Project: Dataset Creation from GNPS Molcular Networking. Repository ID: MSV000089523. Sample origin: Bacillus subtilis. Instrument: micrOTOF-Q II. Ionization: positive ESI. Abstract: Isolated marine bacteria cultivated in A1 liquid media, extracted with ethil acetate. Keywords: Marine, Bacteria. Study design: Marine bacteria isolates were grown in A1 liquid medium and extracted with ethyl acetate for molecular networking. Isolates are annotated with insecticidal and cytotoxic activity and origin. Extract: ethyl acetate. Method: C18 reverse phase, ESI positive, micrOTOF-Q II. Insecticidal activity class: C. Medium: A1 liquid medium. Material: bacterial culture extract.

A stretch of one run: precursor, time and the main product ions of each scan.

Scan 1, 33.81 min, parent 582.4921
111.1142,"39";301.2729,"547";302.2774,"118";319.2838,"40";359.3106,"127";360.3135,"35";417.3530,"37";582.4901,"999"

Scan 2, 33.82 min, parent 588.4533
123.1188,"16";302.2776,"16";307.3092,"58";308.2923,"117";309.2934,"26";325.3086,"54";326.3289,"17";327.3234,"16";569.0224,"14";584.2314,"21";586.3717,"16";586.5511,"53";586.8342,"18";588.4489,"999"

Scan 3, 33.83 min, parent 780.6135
105.0661,"54";233.0765,"54";255.2321,"292";256.2228,"63";264.2369,"66";322.2682,"54";359.2770,"59";369.3199,"77";371.7742,"86";389.2458,"56";409.3573,"54";445.2886,"49";513.3052,"65";537.8451,"49";544.2956,"52";544.4420,"44";619.3965,"49";649.4722,"66";672.9205,"49";679.4695,"51";763.4938,"66";780.6089,"999"

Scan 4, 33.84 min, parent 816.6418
101.0685,"336";103.0758,"382";113.0583,"273";127.1163,"437";134.1288,"312";334.2040,"304";343.7492,"507";381.1807,"297";395.2625,"289";418.2763,"265";432.7846,"265";463.3401,"476";466.3611,"320";496.3851,"281";546.3374,"297";581.4311,"258";678.4664,"242";724.5740,"250";756.4677,"297";795.5480,"242";806.5792,"273";816.6315,"999"

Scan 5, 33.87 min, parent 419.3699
95.0721,"467";105.0306,"369";109.1091,"326";117.0803,"369";175.1667,"141";236.1718,"250";270.2218,"185";271.2781,"196";277.2090,"999";295.2433,"413";329.2971,"402";337.1976,"586";350.1985,"239";362.2406,"337";365.2767,"250";417.8436,"87"

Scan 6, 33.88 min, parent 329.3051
98.0924,"999";229.0999,"760";266.2085,"174";327.2306,"478";327.3322,"521"

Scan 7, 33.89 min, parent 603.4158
99.0734,"40";107.0835,"30";273.1559,"36";274.1496,"27";297.2766,"27";299.3741,"23";366.2755,"30";367.1538,"31";399.3399,"24";415.2565,"24";453.3475,"51";469.3139,"23";472.4178,"29";498.3446,"37";553.1975,"40";583.4183,"25";585.4391,"24";587.4338,"34";600.0118,"32";600.4653,"75";601.4570,"179";603.4205,"999"

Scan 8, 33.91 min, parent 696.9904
46.9847,"138";109.0912,"138";117.0915,"540";256.2346,"151";262.1878,"154";273.1927,"147";289.2603,"138";291.2132,"491";309.2788,"999";311.2884,"344";337.2533,"147";349.2502,"393";387.3142,"144";389.2342,"203";429.2879,"236";463.3810,"141";540.3913,"177";619.3751,"160";679.4640,"233";681.5594,"154";683.5273,"763";694.5739,"200"

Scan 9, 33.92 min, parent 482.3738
91.0697,"555";95.0871,"416";98.0638,"555";109.0578,"485";126.0384,"472";173.1380,"707";271.2614,"472";272.0730,"458";280.2438,"638";284.1685,"999";298.1494,"680";339.2914,"638";341.2589,"472";347.3081,"874";375.1885,"430";387.3191,"596";410.3922,"500";429.2997,"500";436.1340,"513";441.3560,"513";480.3314,"555";480.4543,"985"

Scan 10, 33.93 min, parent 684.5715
95.0781,"69";254.1350,"69";272.2709,"69";285.2710,"296";287.2147,"81";329.3039,"467";330.3075,"80";331.2275,"120";331.7420,"79";339.3283,"87";357.2902,"97";384.1590,"69";417.3504,"83";435.3537,"116";475.4018,"69";476.3978,"68";651.4760,"72";667.5366,"438";668.5339,"168";669.5467,"74";682.4750,"113";684.5613,"999"

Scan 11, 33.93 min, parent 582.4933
301.2709,"710";302.2808,"115";359.3145,"126";360.3158,"33";417.3507,"37";582.4918,"999"

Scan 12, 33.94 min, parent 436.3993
91.0504,"46";97.0961,"62";102.0676,"43";103.0695,"210";105.0903,"50";110.1165,"43";143.0969,"64";255.2451,"55";271.2619,"999";272.2644,"155";283.1529,"59";290.2909,"57";302.1239,"42";329.2956,"302";382.3170,"62";394.3832,"60";402.2739,"42";413.1885,"49";420.3935,"88";434.3654,"111"

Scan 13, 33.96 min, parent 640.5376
175.1354,"122";285.2794,"574";286.2681,"184";315.2881,"701";316.2893,"330";322.2790,"127";327.1974,"157";329.3024,"251";339.3134,"181";346.2207,"139";373.3354,"271";374.3434,"124";387.3555,"147";431.3741,"221";445.2747,"127";611.4848,"139";621.4993,"132";622.4822,"159";623.5024,"999";624.5073,"239";638.5425,"246";640.5436,"827"

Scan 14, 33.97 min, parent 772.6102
101.0577,"50";117.1039,"52";292.7167,"57";299.2951,"35";301.2722,"74";311.2978,"37";321.7441,"27";321.8401,"34";341.3519,"26";342.3352,"26";378.1982,"35";441.3126,"29";467.3108,"27";471.2847,"30";553.3917,"27";563.4403,"29";603.5262,"26";621.2382,"26";755.6004,"65";756.6187,"29";765.7839,"44";772.6075,"999"

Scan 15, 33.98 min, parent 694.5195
97.0684,"407";115.0758,"531";117.0868,"999";118.0960,"510";273.1792,"737";282.1735,"586";291.2309,"806";299.7282,"407";309.2719,"861";311.2814,"531";328.7482,"400";349.2644,"730";389.2502,"413";407.3064,"544";425.3052,"407";465.4688,"434";482.3647,"427";487.3378,"544";546.3657,"420";563.3552,"717";677.4680,"393";692.5504,"503"

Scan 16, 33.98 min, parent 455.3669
121.0827,"11";173.1060,"9";259.1841,"9";262.1154,"18";268.2806,"14";306.2516,"11";362.9523,"7";380.2882,"11";385.3641,"13";400.3257,"7";422.4369,"7";436.4070,"9";437.3431,"7";438.4737,"6";452.4479,"8";453.1220,"7";453.3465,"98";453.7817,"7";455.3675,"999"

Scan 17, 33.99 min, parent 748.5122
91.0466,"204";95.0483,"209";108.0663,"182";118.1032,"200";133.0882,"355";135.0869,"186";274.1578,"231";284.7217,"200";309.2155,"222";316.2074,"200";330.1919,"218";345.2843,"240";355.2531,"191";402.3599,"186";417.0897,"240";445.3177,"218";491.2991,"218";513.2402,"182";547.3082,"191";643.4578,"200";745.5248,"186";746.5463,"999"

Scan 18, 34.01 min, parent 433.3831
113.1293,"451";131.0810,"730";220.2530,"97";264.1822,"623";271.2627,"644";272.1379,"322";277.2068,"526";285.2700,"430";287.2130,"999";295.2450,"311";314.3127,"118";327.1338,"333";329.3149,"505";330.7485,"150";365.3148,"537";370.9710,"172";371.2231,"494";381.4465,"333";417.3871,"183";419.6985,"140";431.8133,"129"

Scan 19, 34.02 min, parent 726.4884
91.0511,"598";105.0594,"205";107.0848,"240";121.1015,"208";163.0769,"708";294.7001,"354";295.1432,"240";309.2665,"224";317.2307,"236";339.1881,"205";345.2233,"378";357.3420,"641";371.2367,"295";397.3935,"205";445.1819,"220";553.3219,"224";664.4565,"633";685.4507,"700";686.4688,"417";711.5505,"362";723.5093,"232";724.5428,"999"

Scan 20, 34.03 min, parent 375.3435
94.0593,"337";105.0628,"662";109.0733,"450";121.0648,"312";135.0928,"500";138.0831,"999";144.9422,"62";149.0981,"562";283.2599,"250";302.2716,"512";309.7890,"137";310.2767,"87";359.3630,"450";363.6617,"387";372.4550,"212"

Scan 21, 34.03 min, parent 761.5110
91.0437,"59";97.0552,"63";99.0583,"56";101.0686,"258";102.1258,"999";192.1309,"55";258.1523,"54";291.0754,"63";308.2711,"68";365.3534,"59";369.3822,"63";375.8516,"57";398.7980,"56";399.2620,"84";416.8031,"55";480.3905,"62";505.0763,"56";547.3156,"59";738.2131,"55";741.6057,"65";758.6132,"84";759.5740,"131"

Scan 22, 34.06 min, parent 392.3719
89.0528,"255";95.0567,"82";98.0026,"153";99.0244,"110";103.0726,"126";107.0695,"99";108.0363,"367";109.0423,"118";117.0787,"145";119.0858,"131";126.0328,"159";129.0863,"104";131.0995,"96";260.9589,"123";285.2747,"999";286.2841,"118";343.3221,"698";353.1744,"79";375.3580,"118";376.3549,"331";390.2426,"101";390.3532,"110"

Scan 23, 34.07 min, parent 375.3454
107.0571,"686";110.0568,"626";120.0828,"358";121.0989,"597";124.0879,"194";130.1494,"298";135.0824,"597";139.0789,"104";149.8468,"239";297.2216,"194";315.2965,"328";325.0757,"447";327.2688,"507";350.4344,"104";357.1846,"447";360.2032,"477";373.2114,"999"

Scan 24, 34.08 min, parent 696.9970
115.0719,"411";117.0853,"999";273.1808,"567";291.2148,"638";292.2177,"302";302.2065,"420";309.2792,"592";311.3089,"336";313.1973,"306";331.2112,"441";349.2540,"453";389.2392,"571";390.2578,"302";407.3051,"747";468.3497,"395";487.3287,"348";505.3621,"382";541.4161,"357";621.4037,"353";683.5358,"596";694.5168,"353";695.4507,"579"

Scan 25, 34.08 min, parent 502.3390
102.1280,"97";130.0573,"50";130.1613,"267";152.0110,"55";278.0867,"254";279.0929,"60";293.2157,"66";334.1527,"60";339.3183,"59";380.1475,"57";383.3976,"57";390.2105,"393";391.2165,"133";392.2307,"98";446.2802,"999";447.2708,"163";460.1196,"53";461.1021,"63";499.3963,"722";500.3992,"867";500.5800,"64";502.3380,"386"

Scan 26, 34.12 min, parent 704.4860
91.0489,"999";133.0791,"650";163.0959,"322";292.1572,"366";295.1429,"311";299.1174,"262";316.2318,"459";320.7666,"262";327.0819,"300";335.2298,"289";335.7538,"273";352.2416,"268";357.3264,"333";371.0968,"355";429.0767,"268";439.1944,"775";495.2603,"819";503.3071,"322";663.4452,"950";664.4813,"360";685.5334,"284";702.5165,"868"

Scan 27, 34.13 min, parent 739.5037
95.0776,"227";111.1191,"201";115.0670,"323";117.0647,"192";163.0722,"275";295.1588,"236";303.7628,"214";310.2846,"371";313.1601,"236";328.7444,"244";353.2090,"310";388.2445,"231";433.2227,"227";437.2366,"292";495.2649,"231";543.4834,"236";663.4650,"205";723.5459,"231";724.5919,"201";736.5718,"733";737.5590,"999";739.5040,"650"

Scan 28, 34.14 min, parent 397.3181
72.9408,"165";210.9456,"188";277.2144,"294";291.1932,"482";292.3396,"141";292.9817,"223";299.1623,"411";379.8138,"165";380.8084,"376";395.1744,"318";395.2823,"999"

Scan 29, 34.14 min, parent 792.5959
122.0895,"195";130.1575,"999";283.1933,"168";285.2287,"182";293.2172,"277";305.1489,"182";335.6802,"223";357.9952,"186";371.2639,"164";393.2354,"186";403.2485,"173";417.3892,"159";429.2933,"204";442.2663,"318";481.3455,"186";581.3997,"168";586.3492,"164";602.4378,"164";611.3182,"177";687.4982,"173";751.5295,"168";792.6016,"795"

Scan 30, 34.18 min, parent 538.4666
111.1145,"45";131.1031,"110";257.2413,"72";283.2784,"59";315.2868,"999";316.2896,"204";327.2125,"42";373.3361,"173";521.4551,"65";536.6081,"84";538.4633,"916"

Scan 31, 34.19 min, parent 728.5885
105.0615,"13";131.0692,"13";257.2303,"17";291.2076,"17";291.7041,"13";292.7124,"17";301.2719,"109";303.2860,"14";366.2537,"13";391.3044,"16";407.3411,"29";447.3824,"19";476.3890,"15";537.4437,"21";685.4388,"21";686.4539,"22";687.4421,"18";711.5460,"16";712.5538,"16";725.4713,"21";726.5922,"24";728.5840,"999"

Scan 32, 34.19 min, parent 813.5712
110.1008,"639";113.0533,"559";131.1027,"653";133.0755,"732";141.0639,"559";295.6902,"719";309.1860,"999";332.2392,"839";334.4159,"626";339.3307,"520";341.3243,"533";342.3385,"906";355.7837,"520";439.7406,"639";487.3241,"759";504.2888,"679";613.3476,"573";632.3664,"613";683.3622,"533";770.4472,"599";806.5009,"639";807.5615,"732"

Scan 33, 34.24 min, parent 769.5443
102.1250,"370";105.0840,"250";133.0838,"782";263.9486,"291";295.6851,"338";309.2230,"342";333.7756,"592";341.3483,"476";355.7833,"495";356.2953,"467";358.2709,"435";377.7967,"236";385.3551,"384";386.3787,"509";397.2596,"254";423.3171,"259";441.2996,"347";480.4152,"352";673.4098,"236";761.0243,"999";761.5510,"601";767.4799,"485"

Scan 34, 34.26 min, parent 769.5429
131.0736,"130";133.0855,"218";265.1599,"104";285.7178,"98";297.3184,"141";341.3374,"542";353.2260,"90";363.1248,"86";377.2169,"255";377.8004,"113";378.3179,"114";397.2440,"86";399.2557,"95";421.8318,"119";502.3022,"86";761.0234,"384";761.5445,"125";762.0305,"85";763.4823,"111";764.0189,"135";767.4824,"163";769.5443,"999"

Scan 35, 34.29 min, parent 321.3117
91.0411,"393";95.0786,"505";301.2091,"393";319.1819,"999"

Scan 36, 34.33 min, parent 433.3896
101.0609,"630";111.0518,"934";112.0903,"717";122.0532,"913";124.0641,"347";129.9158,"347";249.1747,"456";283.2799,"804";288.2255,"565";291.1758,"804";299.3258,"782";310.1756,"413";317.1772,"760";350.2970,"760";351.3257,"652";359.1688,"826";389.3510,"826";393.2976,"391";414.2648,"673";431.3090,"999";431.4470,"326"

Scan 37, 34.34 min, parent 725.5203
133.0865,"170";265.1588,"295";287.1550,"123";295.6928,"212";301.2701,"311";341.3443,"312";342.3613,"148";353.2086,"184";377.2212,"174";377.8105,"176";385.3666,"398";386.3685,"175";402.3025,"202";402.8104,"184";590.8552,"147";711.5401,"138";717.0023,"495";717.5087,"328";718.0005,"340";719.5018,"142";720.0190,"125";725.5231,"999"

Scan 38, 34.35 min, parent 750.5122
117.0930,"133";296.1914,"141";298.1648,"255";307.2278,"157";320.6845,"174";333.7734,"129";336.2513,"247";341.3415,"129";355.8006,"168";356.7931,"136";365.7738,"160";377.2233,"208";380.2819,"172";385.3670,"294";386.3620,"189";525.2989,"139";739.0121,"157";739.5209,"124";747.5362,"431";748.0396,"316";748.5432,"506";750.5087,"999"

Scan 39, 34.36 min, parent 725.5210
133.0849,"218";254.1435,"67";297.3047,"108";298.1696,"80";301.2665,"84";309.1940,"89";336.2724,"68";341.3390,"238";353.2164,"103";358.2671,"160";377.2059,"123";380.2734,"88";385.3616,"160";386.3608,"130";399.8167,"98";485.2975,"104";491.4333,"106";591.3665,"68";717.0067,"181";717.5045,"210";718.0049,"95";725.5167,"999"

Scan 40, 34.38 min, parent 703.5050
131.0703,"276";133.0855,"859";265.1731,"342";295.6992,"261";341.3387,"916";353.2089,"327";371.2239,"293";377.2191,"342";378.8120,"347";385.3604,"258";405.7445,"276";503.3185,"413";524.8309,"264";529.3635,"347";568.8557,"525";694.9930,"941";695.4861,"686";696.0099,"422";697.9487,"267";699.9454,"359";700.4586,"296";701.5032,"999"

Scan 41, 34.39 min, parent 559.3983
102.1257,"31";110.0659,"15";133.0994,"20";281.2383,"20";283.1700,"16";285.1923,"14";297.1948,"14";298.2950,"12";306.2019,"36";308.2413,"14";322.2813,"15";335.1498,"16";408.2006,"14";408.3546,"11";424.3578,"14";430.2079,"17";447.2610,"15";489.5210,"18";515.4297,"11";556.4418,"42";557.4388,"115";559.3970,"999"

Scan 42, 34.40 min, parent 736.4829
117.0862,"101";254.1057,"142";262.1910,"118";265.1927,"132";280.1856,"255";283.2621,"182";300.3241,"134";302.2160,"132";306.6714,"197";309.6959,"113";316.7151,"115";341.3410,"186";343.7660,"113";350.1717,"107";352.2314,"152";385.3582,"268";387.2165,"103";448.2792,"132";687.4964,"103";727.4659,"227";733.5432,"999";734.5375,"839"

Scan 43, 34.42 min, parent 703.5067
133.0851,"964";254.1529,"224";265.1608,"436";276.1534,"187";297.3195,"219";309.1947,"374";334.2639,"208";341.3372,"559";353.2164,"417";354.2263,"256";355.7920,"608";356.2972,"272";358.2722,"180";385.3707,"600";503.2976,"447";568.8612,"335";569.3536,"245";694.9880,"595";695.4908,"454";700.5289,"282";701.4961,"606";703.5011,"999"

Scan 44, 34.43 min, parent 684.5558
117.0869,"15";131.1114,"20";133.0861,"24";292.7344,"13";297.3053,"14";299.2924,"15";301.2774,"28";319.2794,"14";341.3513,"24";343.3204,"20";345.3000,"22";363.3111,"27";377.2104,"19";385.3618,"20";403.3323,"60";415.2734,"14";557.4065,"17";623.5015,"13";667.5337,"52";674.4612,"16";682.4994,"21";684.5594,"999"

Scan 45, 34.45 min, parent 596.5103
102.0852,"72";271.2565,"162";285.2600,"128";291.2128,"102";299.2916,"230";310.3028,"94";329.3016,"999";344.3999,"72";347.1709,"69";348.6700,"64";356.2757,"65";362.3261,"75";387.3787,"122";390.3870,"64";401.3873,"68";411.2823,"118";417.3985,"65";579.4809,"377";580.4819,"201";581.4856,"89";590.1190,"74";594.5954,"102"

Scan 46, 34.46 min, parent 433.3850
94.0574,"442";117.0998,"493";138.0813,"379";279.0883,"784";299.3111,"480";304.2095,"594";309.1541,"253";311.0800,"253";339.1945,"480";360.1974,"354";365.3928,"531";370.2478,"404";374.2867,"506";387.2297,"417";388.2852,"278";393.2911,"266";394.3052,"657";415.2347,"999";415.3531,"632";416.3406,"430";430.3411,"278";431.3402,"266"

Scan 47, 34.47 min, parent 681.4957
111.1164,"316";117.0889,"322";133.0846,"764";254.1431,"312";297.3085,"479";301.2742,"428";309.1849,"416";333.7899,"428";341.3412,"999";353.2197,"687";355.7822,"476";358.2740,"326";358.7613,"404";377.2053,"324";385.3661,"740";403.3354,"420";546.8373,"380";547.3356,"469";667.5234,"362";673.4853,"615";675.4503,"486";679.4227,"408"

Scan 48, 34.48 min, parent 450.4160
97.0953,"63";101.0891,"90";113.1249,"80";115.0775,"66";117.0934,"290";118.1151,"68";127.1505,"194";130.0709,"80";130.1543,"65";146.0538,"75";284.2030,"71";298.9852,"63";299.2863,"762";353.2957,"63";357.3273,"154";362.3712,"66";363.2158,"96";371.1598,"121";431.3874,"101";433.3850,"999";434.3808,"133";448.3932,"184"

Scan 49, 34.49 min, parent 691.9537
262.1329,"45";407.2941,"55";689.5154,"999";691.9580,"59"

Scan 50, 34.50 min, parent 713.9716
224.1899,"192";255.1498,"180";284.1421,"348";285.2715,"221";294.2027,"242";295.1951,"254";302.2072,"495";313.8070,"197";317.1937,"188";317.7080,"352";325.3053,"999";326.0352,"217";345.1686,"242";349.2665,"209";372.1907,"225";375.7525,"319";385.3615,"385";503.2903,"192";573.4391,"291";659.5593,"180";699.5095,"413";713.9775,"385"

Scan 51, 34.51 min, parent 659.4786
133.0842,"650";265.1687,"378";287.1736,"353";298.2559,"364";331.2103,"470";336.2540,"441";341.3422,"915";353.2127,"371";355.2457,"371";355.7992,"999";356.2790,"558";377.2103,"533";377.7995,"360";385.3660,"896";397.2249,"349";441.2586,"507";459.2733,"500";524.8163,"378";569.3082,"393";605.4777,"356";639.5007,"500";656.5112,"353"

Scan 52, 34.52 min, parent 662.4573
117.0852,"772";133.0822,"999";276.1593,"423";309.1999,"393";311.2894,"602";314.2406,"593";331.1696,"449";333.1882,"628";336.2537,"440";336.7707,"375";341.3421,"519";358.7564,"344";372.2425,"380";386.3747,"868";414.2580,"432";419.2315,"349";469.3718,"523";501.3555,"480";503.2888,"384";653.4109,"362";657.3448,"419";660.4734,"349"

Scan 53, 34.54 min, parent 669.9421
99.0396,"225";111.1435,"225";262.1363,"400";284.1365,"280";306.1382,"230";309.6879,"290";311.2849,"450";312.3838,"285";324.2592,"260";325.3123,"999";341.3324,"500";351.1749,"240";353.2166,"315";367.2423,"285";398.2634,"245";433.2361,"285";454.2933,"270";535.2985,"250";619.4349,"285";651.4925,"430";662.8978,"280";667.6418,"515"

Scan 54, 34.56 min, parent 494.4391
102.1178,"174";127.1451,"123";130.1525,"147";131.1102,"128";268.2994,"120";283.1584,"164";285.2869,"351";286.1343,"113";329.3033,"877";329.7920,"120";330.3110,"307";347.3474,"110";362.6700,"135";387.3510,"425";388.3582,"120";389.3481,"133";409.3321,"110";434.3914,"101";476.4311,"142";477.3883,"128";492.4346,"211";494.4430,"999"

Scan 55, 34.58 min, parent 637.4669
117.0875,"282";133.0884,"282";254.1426,"197";276.1555,"206";309.1909,"235";341.3413,"999";342.3441,"417";343.3208,"199";353.2165,"408";355.2773,"388";356.2711,"361";358.2650,"175";377.2082,"206";378.3078,"237";385.3712,"824";429.3859,"181";431.3829,"213";502.8222,"320";503.3117,"244";623.5002,"513";628.9339,"186";635.5036,"213"

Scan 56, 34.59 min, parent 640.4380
117.0893,"443";133.0867,"597";276.1594,"434";279.1706,"367";309.1868,"434";311.1909,"399";333.1850,"635";336.2513,"839";341.3360,"721";342.3542,"297";343.3228,"600";358.2647,"342";377.2248,"530";385.3600,"728";499.3465,"281";503.3066,"300";505.3026,"609";525.2858,"287";567.2922,"297";622.5382,"278";623.4988,"999";631.4246,"619"

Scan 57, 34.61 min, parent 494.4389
97.0974,"59";111.1151,"95";117.0872,"104";281.2003,"42";285.2810,"161";286.2840,"58";329.3035,"999";330.3035,"207";387.3404,"200";388.3440,"59";494.4388,"477"

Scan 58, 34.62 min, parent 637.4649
133.0837,"583";254.1335,"167";265.1615,"211";276.1551,"310";297.3162,"325";309.1867,"499";341.3438,"999";342.3515,"182";353.2101,"377";371.2378,"227";385.3632,"750";397.2337,"229";421.2297,"403";441.2632,"232";505.2886,"170";579.4808,"189";613.3209,"270";629.4518,"286";631.4196,"202";634.4018,"165";635.3705,"325";635.5544,"202"

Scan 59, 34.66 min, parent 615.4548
117.0851,"314";133.0881,"345";134.0862,"193";265.1737,"330";274.1694,"202";276.1637,"246";297.3216,"198";308.2814,"200";314.2361,"231";341.3380,"861";353.2188,"404";355.7892,"399";377.2067,"347";385.3675,"444";397.2448,"320";415.2495,"261";485.2943,"185";557.4399,"209";569.2924,"206";612.5252,"303";613.3589,"233";615.4493,"999"

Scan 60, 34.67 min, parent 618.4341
111.1128,"300";117.0930,"454";133.0872,"710";254.1339,"346";336.7585,"550";341.3411,"999";342.3464,"343";353.2090,"302";358.2624,"281";375.2004,"315";377.2247,"558";385.3666,"852";421.2387,"364";469.3446,"354";501.3492,"289";513.3871,"354";547.3355,"302";569.3089,"297";613.3554,"571";615.4364,"586";616.4554,"731";618.4390,"798"

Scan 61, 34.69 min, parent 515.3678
118.0386,"23";276.1568,"21";282.1624,"24";285.0991,"25";328.2046,"20";331.1745,"29";332.2350,"21";373.2137,"23";383.3394,"20";423.2734,"24";471.1273,"32";474.1021,"26";513.4121,"501";515.3647,"999"

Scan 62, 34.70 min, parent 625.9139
103.0401,"457";130.1621,"449";133.0925,"508";281.2529,"381";283.2597,"406";309.1936,"754";310.1779,"390";321.1461,"415";325.3044,"483";341.7733,"567";353.2085,"660";397.2401,"999";415.2600,"643";474.3117,"711";485.3468,"974";492.2632,"423";501.1163,"525";530.3572,"610";586.4357,"889";587.4203,"390";594.4802,"390";623.6257,"440"

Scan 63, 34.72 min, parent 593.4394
117.0847,"244";133.0816,"208";254.1391,"309";283.1706,"264";309.1952,"254";309.3219,"559";310.3065,"674";314.2467,"211";327.3291,"277";341.3480,"999";353.2173,"469";355.8417,"221";385.3573,"559";397.2497,"329";421.2365,"221";458.7874,"244";471.3187,"260";499.3520,"228";569.3253,"254";579.4747,"524";591.4520,"260";591.5612,"260"
